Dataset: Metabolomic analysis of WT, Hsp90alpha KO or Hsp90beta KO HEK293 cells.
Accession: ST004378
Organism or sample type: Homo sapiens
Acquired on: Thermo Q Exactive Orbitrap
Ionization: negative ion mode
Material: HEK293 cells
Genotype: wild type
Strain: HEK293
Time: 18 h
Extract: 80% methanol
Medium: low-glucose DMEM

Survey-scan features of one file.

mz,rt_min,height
608.839,12.89,2.1e5
484.986,12.89,6.4e4
502.030,12.89,4.5e4
480.982,12.91,4.2e5
510.073,12.91,1.7e5
117.010,12.91,1.4e5
141.056,12.91,7.6e4
327.070,12.91,6.4e4
185.057,12.91,5.9e4
608.051,12.91,5.8e4
411.092,12.91,4.1e4
406.076,12.93,3.0e5
386.016,12.93,1.9e5
485.999,12.93,1.5e5
532.841,12.93,1.4e5
241.012,12.93,1.4e5
313.115,12.93,7.5e4
504.052,12.93,6.8e4
483.992,12.93,5.8e4
499.914,12.93,5.3e4
477.932,12.93,4.8e4
438.129,12.93,4.2e4
310.211,12.93,3.9e4
382.965,12.93,3.8e4
578.960,12.93,3.7e4
280.983,12.93,3.2e4
239.060,12.93,3.1e4
88.012,12.93,3.1e4
187.012,12.95,2.9e5
379.955,12.95,1.2e5
284.989,12.95,1.1e5
434.864,12.95,8.9e4
414.858,12.95,8.3e4
190.063,12.95,7.4e4
300.103,12.95,6.5e4
401.016,12.95,6.4e4
401.937,12.95,5.3e4
73.509,12.95,3.9e4
133.018,12.97,4.1e5
72.993,12.97,1.4e5
133.024,12.97,7.2e4
234.001,12.97,5.3e4
338.066,12.97,4.6e4
114.003,12.97,4.5e4
91.031,12.97,4.3e4
252.973,12.99,1.4e5
212.075,12.99,1.1e5
145.062,12.99,9.3e4
630.823,12.99,9.2e4
158.046,12.99,9.1e4
457.158,12.99,6.1e4
178.015,12.99,4.3e4
258.052,12.99,3.8e4
391.033,12.99,3.7e4
194.057,12.99,3.6e4
154.062,13.01,7.6e4
350.950,13.01,7.4e4
357.125,13.01,5.8e4
96.512,13.01,3.9e4
364.944,13.03,1.8e5
149.024,13.03,7.5e4
153.056,13.03,4.1e4
269.978,13.06,1.8e5
417.020,13.06,1.2e5
133.055,13.06,1.1e5
133.022,13.06,1.0e5
460.028,13.06,5.5e4
182.021,13.06,4.9e4
157.014,13.06,4.8e4
198.959,13.06,4.5e4
367.955,13.06,3.6e4
210.008,13.08,4.1e5
319.044,13.08,2.9e5
338.989,13.08,2.4e5
118.014,13.08,1.4e5
132.975,13.08,8.6e4
341.999,13.08,6.8e4
259.036,13.08,5.9e4
239.068,13.08,5.3e4
135.031,13.08,4.5e4
145.012,13.08,3.2e4
71.014,13.10,3.3e5
193.643,13.10,7.5e4
706.968,13.10,5.8e4
799.933,13.10,3.8e4
608.985,13.12,2.4e5
367.067,13.12,2.3e5
303.012,13.12,2.3e5
701.952,13.12,2.0e5
152.986,13.12,1.7e5
535.037,13.12,1.1e5
175.025,13.12,8.0e4
155.035,13.12,5.6e4
669.050,13.12,5.3e4
674.069,13.12,3.8e4
268.916,13.14,8.6e4
365.061,13.14,8.4e4
116.043,13.14,8.0e4
73.912,13.14,6.5e4
140.046,13.14,6.2e4
